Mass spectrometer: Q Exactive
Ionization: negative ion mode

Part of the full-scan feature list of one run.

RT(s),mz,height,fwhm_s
735,602.901,6.1e4,14
735,302.967,4.4e4,8
735,174.938,4.3e4,8
736,390.037,3.1e5,18
736,407.029,3.8e5,17
736,414.973,2.7e5,29
736,174.041,1.4e5,14
736,138.971,1.3e5,11
736,200.057,1.2e5,15
736,406.032,1.0e5,15
736,526.912,7.9e4,17
736,438.035,7.8e4,9
736,422.040,6.6e4,12
736,424.055,5.5e4,15
736,463.005,5.1e4,9
736,98.956,4.9e4,11
737,288.988,4.4e4,9
738,290.968,1.7e5,14
738,118.942,8.1e4,14
739,339.993,5.6e4,22
739,365.037,2.2e5,15
739,190.948,6.0e4,9
741,191.027,1.5e5,14
742,375.039,7.7e4,17
742,212.990,2.5e5,17
742,217.017,7.4e4,25
742,351.058,6.5e4,17
742,191.006,4.8e4,11
744,372.972,3.5e5,18
744,294.994,5.4e5,18
744,87.009,5.3e5,145
744,110.025,3.7e5,56
744,293.998,1.5e5,18
744,96.009,6.1e4,230
744,135.045,5.1e4,372
744,493.454,5.1e4,6
744,262.057,4.4e4,11
744,125.036,4.3e4,303
745,371.976,9.4e4,18
745,126.989,4.2e4,14
745,214.987,4.2e4,17
747,191.029,1.7e5,17
747,191.089,1.3e5,6
747,191.009,8.6e4,18
747,213.002,7.1e4,15
747,360.972,6.2e4,25
747,582.007,5.0e4,12
747,191.036,4.4e4,9
747,450.950,4.2e4,22
749,252.469,9.7e4,14
749,521.958,6.6e4,14
749,185.083,5.5e4,353
750,503.946,4.1e5,18
750,259.010,5.3e4,15
750,402.012,1.3e5,18
750,205.036,1.1e5,15
750,191.092,9.3e4,5
750,369.001,7.0e4,17
751,604.072,1.5e5,14
751,354.062,9.7e4,14
752,145.015,5.1e5,6
752,190.952,8.6e4,11
753,525.927,6.1e4,18
753,144.031,4.3e4,184
754,277.057,4.5e4,23
755,142.999,2.2e5,56
756,333.047,1.6e5,23
756,381.049,5.6e5,17
756,337.042,1.3e5,14
756,305.052,5.6e4,37
756,362.043,5.2e4,12
756,175.033,4.3e4,12
759,363.039,1.7e5,17
759,380.053,1.3e5,17
759,186.041,1.9e5,26
759,197.007,7.4e4,22
759,268.992,6.5e4,14
761,304.080,2.8e5,14
761,360.058,2.7e5,23
762,286.069,5.3e4,12
764,263.041,7.8e4,20
764,303.037,6.5e4,15
764,175.015,6.0e4,31
764,138.985,4.7e4,49
764,291.036,4.5e4,37
765,410.915,7.7e4,26
765,354.961,7.2e4,12
765,346.079,5.0e4,15
767,194.992,4.2e4,14
768,388.946,2.1e5,33
769,349.042,3.3e5,16
769,83.014,2.6e5,62
769,276.984,7.7e4,13
770,339.058,6.0e4,19
770,73.030,1.2e5,23
771,461.058,4.3e4,17
772,319.032,2.3e5,26
772,233.031,1.2e5,17
772,422.089,1.1e5,12
773,130.999,9.3e4,22
776,385.064,6.3e4,46
778,145.015,4.5e5,25
778,105.020,2.6e5,36
778,367.053,1.4e5,34
778,78.959,5.5e4,11
778,100.012,4.7e4,147
779,304.062,4.8e5,13
779,330.048,1.2e5,28
779,344.027,8.8e4,14
779,383.048,4.7e4,21
779,307.066,1.2e5,12
781,326.044,5.5e4,12
784,391.053,2.0e5,21
784,76.970,2.0e5,198
784,272.973,6.2e4,17
787,524.984,4.8e5,17
787,546.952,3.6e5,18
787,337.042,1.3e5,17
787,158.994,6.0e4,30
787,78.959,5.7e4,6
787,288.037,4.2e4,14
787,134.994,4.2e4,16
788,568.936,7.0e4,19
792,521.984,3.6e5,22
792,273.037,4.4e4,14
793,579.030,3.1e5,14
793,543.952,2.2e5,23
793,141.020,8.3e4,20
793,271.473,7.9e4,19
793,312.037,4.9e4,16
793,601.012,4.6e4,16
795,386.035,1.9e5,16
795,386.930,6.6e4,16
797,362.046,1.6e5,15
797,78.959,5.0e4,11
798,134.048,6.6e4,144
800,198.955,7.3e4,336
801,350.046,9.6e4,16
801,240.871,4.7e4,31
803,145.015,4.7e5,8
803,258.026,1.6e5,12
803,231.015,6.5e4,11
804,90.972,6.4e4,367
804,159.030,4.6e4,23
807,496.989,6.7e4,24
810,145.015,4.2e5,6
810,188.940,5.2e4,62
814,110.025,3.1e5,12
814,136.965,1.1e5,22
815,347.027,3.8e5,19
815,145.099,6.9e4,22
815,162.961,6.5e4,64
816,254.016,9.2e4,40
816,226.997,6.1e4,32
817,153.113,1.8e5,19
817,154.948,1.2e5,39
817,232.925,5.8e4,23
821,173.958,4.4e4,37
823,298.914,4.5e4,65
826,537.979,1.0e5,23
826,331.032,5.8e4,24
826,128.007,1.3e5,17
826,279.471,6.6e4,24
827,527.994,4.5e4,16
828,365.038,4.6e4,19
829,292.979,9.2e4,15
829,370.956,1.1e5,15
831,105.020,2.4e5,20
831,170.994,2.0e5,34
832,337.042,1.5e5,12
833,364.027,2.0e5,15
833,685.103,1.1e5,11
834,358.019,9.0e4,16
834,386.009,5.3e4,17
835,502.014,1.3e5,10
835,364.015,5.1e4,12
835,423.041,4.2e4,12
835,110.025,4.6e5,15
835,663.118,3.0e5,11
835,216.052,2.9e5,14
835,159.528,2.5e5,15
835,424.037,1.7e5,11
835,342.034,8.7e4,12
835,196.062,4.9e4,14
835,707.082,4.4e4,12
837,343.049,1.1e5,15
837,284.042,8.4e4,11
837,641.136,8.3e4,9
837,172.062,7.8e4,14
837,335.027,5.8e4,15
837,815.250,4.5e4,11
838,317.016,2.4e5,17
838,319.032,9.7e4,18
840,212.021,7.6e4,97
840,275.005,4.5e4,18
841,494.175,5.4e4,13
841,516.159,6.7e4,13
843,288.476,6.1e4,16
843,289.021,2.5e5,21
844,538.140,4.9e4,17
